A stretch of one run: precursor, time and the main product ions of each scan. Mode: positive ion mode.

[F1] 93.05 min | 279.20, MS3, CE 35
strong (>30%): 203.222 221.096 237.335 261.382
medium (5-30%): 84.886 96.937 99.035 109.077 131.153 134.994 136.457 137.121 147.286 155.416 168.939 177.366 189.168 197.098 205.227 233.274 235.166 251.677
weak (<5%): 123.220 149.024 179.134 186.783 223.490

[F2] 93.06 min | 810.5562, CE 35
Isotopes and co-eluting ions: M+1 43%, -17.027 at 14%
strong (>30%): 793.346
medium (5-30%): 291.242
weak (<5%): 309.096 335.189 397.194 441.064 529.243 667.398 749.272

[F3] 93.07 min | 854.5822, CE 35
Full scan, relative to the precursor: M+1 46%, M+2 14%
strong (>30%): 837.293 838.333
medium (5-30%): 255.105 291.283 441.131 706.573
weak (<5%): 275.282 317.169 335.153 343.338 353.301 355.356 361.267 397.248 423.165 424.478 442.037 486.222 512.560 513.211 514.497 529.285 530.270 555.096 573.169 601.467 749.421 819.400

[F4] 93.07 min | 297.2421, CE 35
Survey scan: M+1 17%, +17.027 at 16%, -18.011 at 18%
strong (>30%): 279.280
medium (5-30%): 139.023
weak (<5%): 239.112

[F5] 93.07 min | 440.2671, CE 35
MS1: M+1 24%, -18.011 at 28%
strong (>30%): 421.887
medium (5-30%): 134.987 203.039 277.131 281.116 313.371 327.334 339.187 346.253 365.675 368.038 373.265 387.188 390.752 403.356 404.730 423.499 431.232
weak (<5%): 181.032 251.227 255.114 261.069 283.136 294.899 325.118 350.027 369.931 388.921

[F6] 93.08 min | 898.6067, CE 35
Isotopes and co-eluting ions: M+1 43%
strong (>30%): 881.404
medium (5-30%): 291.044 299.319 309.310 343.308 353.136 378.954 387.322 441.228 466.224 484.985 510.870 529.402 563.599 583.674 598.942 643.573 661.577 689.329 705.385 795.890 863.482
weak (<5%): 711.479 745.293 770.312 775.379 860.388 878.177

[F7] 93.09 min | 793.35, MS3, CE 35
strong (>30%): 705.372 731.798 749.077
medium (5-30%): 247.106 265.219 291.295 305.043 309.326 573.519

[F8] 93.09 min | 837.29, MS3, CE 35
strong (>30%): 317.145 738.254

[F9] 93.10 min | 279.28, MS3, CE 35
strong (>30%): 169.032 221.175 261.322
medium (5-30%): 95.044 96.961 108.925 111.104 123.038 135.064 136.976 149.058 161.155 176.940 183.132 187.342 203.180 205.086 219.131 233.367 237.220 243.256
weak (<5%): 118.841 131.065 133.149 193.380 197.183 209.218 251.130

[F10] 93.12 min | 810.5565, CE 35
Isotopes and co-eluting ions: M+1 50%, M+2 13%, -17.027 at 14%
strong (>30%): 793.350
medium (5-30%): 291.184 335.135
weak (<5%): 309.160 317.244 353.070 661.546 667.240 749.327

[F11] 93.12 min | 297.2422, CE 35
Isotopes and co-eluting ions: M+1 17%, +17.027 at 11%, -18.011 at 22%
strong (>30%): 279.206
medium (5-30%): 239.151
weak (<5%): 185.024 194.837 196.988 261.285

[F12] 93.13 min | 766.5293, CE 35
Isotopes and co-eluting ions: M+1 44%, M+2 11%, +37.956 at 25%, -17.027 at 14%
strong (>30%): 749.404
medium (5-30%): 291.286 335.106
weak (<5%): 323.073 353.199 485.404 623.201 705.402

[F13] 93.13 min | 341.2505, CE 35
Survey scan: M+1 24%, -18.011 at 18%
strong (>30%): 323.364
medium (5-30%): 173.037 247.289
weak (<5%): 121.002 134.989 142.990 158.974 187.104 211.085 295.264 299.327 305.221

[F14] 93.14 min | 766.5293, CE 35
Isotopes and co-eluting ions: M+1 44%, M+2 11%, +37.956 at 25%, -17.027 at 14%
strong (>30%): 643.107 749.312 750.302
medium (5-30%): 291.050 317.266 447.488 624.327 661.432 679.573 705.376

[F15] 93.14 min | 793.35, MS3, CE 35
strong (>30%): 291.200 325.165 617.385 623.037 661.225 749.444 775.505
medium (5-30%): 297.345 308.929 469.225 529.092 601.520

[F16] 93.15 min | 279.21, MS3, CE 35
strong (>30%): 168.992 221.212 261.254
medium (5-30%): 94.885 98.891 105.096 108.990 119.075 131.089 132.856 137.239 147.233 149.115 151.351 153.000 159.116 163.098 183.091 203.255 209.292 219.216 223.193 233.268 237.321 243.370
weak (<5%): 161.163 177.419 184.990

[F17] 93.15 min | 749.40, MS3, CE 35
strong (>30%): 291.519 299.495 406.500 695.623
medium (5-30%): 705.194

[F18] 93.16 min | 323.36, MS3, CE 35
strong (>30%): 169.163 182.892 245.352 247.270 305.300
medium (5-30%): 108.840 121.107 133.042 138.763 144.982 152.884 155.010 161.239 201.037 205.381 206.907 232.957 243.555 255.182 279.353 295.092
weak (<5%): 117.083 234.554 287.479

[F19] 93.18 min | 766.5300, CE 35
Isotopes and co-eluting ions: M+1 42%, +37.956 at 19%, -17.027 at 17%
strong (>30%): 749.341
medium (5-30%): 291.254 335.227 623.190 704.892
weak (<5%): 219.122 265.116 309.285 322.816 405.288 431.339 441.283 485.399 511.169 617.434 695.064 721.267 730.755

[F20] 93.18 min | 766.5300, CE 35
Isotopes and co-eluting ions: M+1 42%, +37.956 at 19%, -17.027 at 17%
strong (>30%): 749.311 750.400
medium (5-30%): 291.356 441.164 617.733 661.312
weak (<5%): 235.023 247.294 248.138 264.918 279.226 308.819 310.164 335.126 352.965 367.110 423.199 469.093 485.399 486.097 529.064 705.624 718.233 739.664

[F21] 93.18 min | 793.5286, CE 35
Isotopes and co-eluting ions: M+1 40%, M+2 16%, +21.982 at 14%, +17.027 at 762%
strong (>30%): 291.336 335.220 396.990 449.378 549.314 722.068 726.390 757.300 775.806
medium (5-30%): 317.207 357.314 385.054 441.430 573.747 583.109 605.793 661.187 667.460 675.239 687.180 705.453 731.740 732.974 749.747 774.317

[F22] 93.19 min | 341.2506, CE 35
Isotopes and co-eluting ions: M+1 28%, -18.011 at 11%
strong (>30%): 323.280
medium (5-30%): 247.221
weak (<5%): 135.066 143.168 159.092 169.049 257.047 267.087 332.344

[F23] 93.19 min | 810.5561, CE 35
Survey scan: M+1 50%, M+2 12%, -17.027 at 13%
strong (>30%): 794.414
medium (5-30%): 292.260 309.091 423.363 486.290 750.823 795.452
weak (<5%): 266.218 291.290 442.428 487.299 514.155 530.520 555.064 706.217 793.064

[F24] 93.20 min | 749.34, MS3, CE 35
strong (>30%): 247.580 291.377 309.158 529.355 614.568 705.404 731.358
medium (5-30%): 279.009 319.401 343.435 397.117 405.356 622.918 733.092

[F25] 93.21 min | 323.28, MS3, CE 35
strong (>30%): 182.900 245.204 305.319
medium (5-30%): 107.139 119.175 151.066 168.983 191.264 209.185 211.264 247.200 267.397 287.588 293.138 303.517
weak (<5%): 143.044 154.916 219.211 277.063 312.135

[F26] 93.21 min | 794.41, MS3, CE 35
strong (>30%): 537.575 662.221 689.783 775.900
medium (5-30%): 216.998 557.106

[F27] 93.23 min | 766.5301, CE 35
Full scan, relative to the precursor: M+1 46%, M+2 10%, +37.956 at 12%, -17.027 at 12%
strong (>30%): 749.409
medium (5-30%): 291.312 297.062 335.105 353.015 485.301 573.548 661.427
weak (<5%): 234.758 262.806 322.841 466.913 468.899 617.243 705.397

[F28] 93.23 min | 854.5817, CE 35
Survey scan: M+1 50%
strong (>30%): 837.392
medium (5-30%): 291.095 352.928 555.181 573.402 645.534
weak (<5%): 247.288 263.274 335.165 355.216 361.214 396.889 431.408 529.496 711.406 808.432 835.385

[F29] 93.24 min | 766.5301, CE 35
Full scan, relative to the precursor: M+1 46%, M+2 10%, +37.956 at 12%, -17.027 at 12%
strong (>30%): 749.338 750.368
medium (5-30%): 308.773
weak (<5%): 220.839 265.937 291.169 317.025 318.255 335.245 335.999 341.852 353.918 397.017 419.117 423.240 486.031 513.387 515.549 530.266 557.683 624.523 643.499 661.359 662.582 706.496 707.712 731.701 746.714

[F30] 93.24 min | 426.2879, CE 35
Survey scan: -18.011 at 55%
strong (>30%): 359.332 408.157
medium (5-30%): 163.062 175.039 186.952 281.101 283.020 314.277 339.123 358.085 387.192 395.823 409.334

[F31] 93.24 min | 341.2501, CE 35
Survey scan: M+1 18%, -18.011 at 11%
strong (>30%): 323.345
medium (5-30%): 169.046 172.867 210.998 247.180
weak (<5%): 105.064 107.050 120.960 135.037 143.164 149.160 155.037 183.226 245.202 251.301 295.258 305.373

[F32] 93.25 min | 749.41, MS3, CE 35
strong (>30%): 247.628 271.319 289.488 291.268 317.360 353.334 367.150 415.289 529.555 617.647 623.052 705.463 716.323 723.025
medium (5-30%): 255.179 397.318 449.871 496.492 573.242 651.372 731.232

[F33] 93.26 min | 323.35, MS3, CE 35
strong (>30%): 125.170 154.853 169.023 183.137 193.302 245.062 303.232
medium (5-30%): 116.969 189.263 247.369 251.352 295.301 305.264 321.327

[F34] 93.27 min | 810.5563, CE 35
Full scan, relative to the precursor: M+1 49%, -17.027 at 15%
strong (>30%): 793.381 794.372
medium (5-30%): 291.237 335.332 749.430 792.776
weak (<5%): 264.957 291.911 309.281 387.220 397.444 469.104 484.978 522.884 558.036 705.833 706.476

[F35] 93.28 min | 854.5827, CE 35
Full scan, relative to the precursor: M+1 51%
strong (>30%): 837.365
medium (5-30%): 335.024 397.484 511.257 711.294 793.644 819.017
weak (<5%): 291.193 309.130 316.813 379.148 383.943 387.136 423.267 513.596 529.451 654.438

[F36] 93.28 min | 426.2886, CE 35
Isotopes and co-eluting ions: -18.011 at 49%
strong (>30%): 263.115 304.135 332.153 339.825 351.792 362.738 385.013 408.333 409.355
medium (5-30%): 144.967 265.246 313.202 323.362 328.265 345.123 368.441 372.402 380.145 381.324 390.652

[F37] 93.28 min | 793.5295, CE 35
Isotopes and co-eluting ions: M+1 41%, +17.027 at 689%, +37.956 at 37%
strong (>30%): 242.912 323.033 335.243 371.246 483.588 645.401 695.575 748.802 774.601
medium (5-30%): 333.167 353.999 447.539 661.487 666.891 667.603 690.372 705.227 775.330

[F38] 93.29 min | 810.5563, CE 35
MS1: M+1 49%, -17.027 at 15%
strong (>30%): 794.344 795.334
medium (5-30%): 397.115
weak (<5%): 286.255 292.319 309.362 323.152 335.099 336.262 378.841 398.229 405.275 442.106 536.014 574.523 668.030 669.361 688.310 706.385

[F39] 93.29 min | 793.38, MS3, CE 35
strong (>30%): 477.593 503.383

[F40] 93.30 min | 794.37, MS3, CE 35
strong (>30%): 235.462 280.307 291.261 317.537 354.046 379.233 423.059 441.162 485.413 667.249 687.483 705.378 749.359 775.870
medium (5-30%): 343.256 371.001 388.348 426.184 447.178 476.614 486.712 579.277 601.145 661.159 669.156 737.272 750.619 774.161

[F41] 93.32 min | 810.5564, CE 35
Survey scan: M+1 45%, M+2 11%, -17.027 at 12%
strong (>30%): 793.335 794.421
medium (5-30%): 291.210
weak (<5%): 265.086 309.207 317.359 335.331 352.993 397.285 441.174 485.258 661.344 667.522 668.338 705.267 749.335 750.487 792.703

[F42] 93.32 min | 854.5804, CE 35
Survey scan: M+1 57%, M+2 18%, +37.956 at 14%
strong (>30%): 837.285
medium (5-30%): 279.002 311.307 386.454 511.020 529.280 767.435 793.319
weak (<5%): 273.199 449.481 485.019 601.477 705.218 749.165 797.801 819.099 836.018

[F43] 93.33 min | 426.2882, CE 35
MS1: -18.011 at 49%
strong (>30%): 408.231
medium (5-30%): 142.912 173.031 297.180 322.351 325.332 382.412 389.830 391.691 409.390
weak (<5%): 349.281

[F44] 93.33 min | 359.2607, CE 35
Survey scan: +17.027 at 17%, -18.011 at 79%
strong (>30%): 341.281
medium (5-30%): 251.221
weak (<5%): 133.065 247.214 323.230 327.939

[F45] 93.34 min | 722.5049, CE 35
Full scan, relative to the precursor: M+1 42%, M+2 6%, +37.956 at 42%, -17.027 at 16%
strong (>30%): 705.248
medium (5-30%): 291.255 335.297 485.281 493.679 579.207 661.247 705.923
weak (<5%): 219.030 265.292 309.047 317.212 352.992 548.143 581.765 617.357 690.664

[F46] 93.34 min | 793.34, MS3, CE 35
strong (>30%): 299.204 333.326 335.134 511.196 749.549 775.130
medium (5-30%): 291.306 306.962 343.262 353.409 397.158 431.369 601.284 705.473 764.911

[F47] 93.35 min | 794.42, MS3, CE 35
strong (>30%): 291.427 315.260 397.311 431.209 513.339 553.847 608.938 617.527 749.333 749.953
medium (5-30%): 235.504 245.286 292.627 305.111 318.322 319.302 349.298 353.298 354.359 388.307 423.462 441.060 469.320 661.414 705.575 775.696

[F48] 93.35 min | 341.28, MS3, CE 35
strong (>30%): 173.030 233.063 251.236 323.484
medium (5-30%): 120.837 126.576 148.987 150.931 157.165 200.937 205.215 213.113 229.232 247.349 257.426 259.356 271.388 299.361 305.014 313.035

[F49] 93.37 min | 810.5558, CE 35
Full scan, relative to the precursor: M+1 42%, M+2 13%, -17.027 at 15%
strong (>30%): 793.271 794.308
medium (5-30%): 291.221 292.337
weak (<5%): 299.141 317.171 335.233 343.249 441.058 469.114 529.578 662.634 667.467 687.422 705.776 749.441

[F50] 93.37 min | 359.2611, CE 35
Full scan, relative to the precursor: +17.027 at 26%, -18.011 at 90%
strong (>30%): 251.224 341.254
medium (5-30%): 265.283
weak (<5%): 233.207 247.215

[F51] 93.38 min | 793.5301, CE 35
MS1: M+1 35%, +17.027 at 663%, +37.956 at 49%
strong (>30%): 291.328 316.765 352.893 363.145 387.039 443.455 445.373 460.337 485.531 557.627 568.939 600.507 740.442 764.591 775.748
medium (5-30%): 278.841 319.391 399.367 441.224 590.401 711.133 749.379 774.795

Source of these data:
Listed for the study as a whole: food metagenome, blank sample
Mass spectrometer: LTQ-FT (Thermo Fisher Scientific)
Sample: food: Yogurt; organism: food metagenome
Data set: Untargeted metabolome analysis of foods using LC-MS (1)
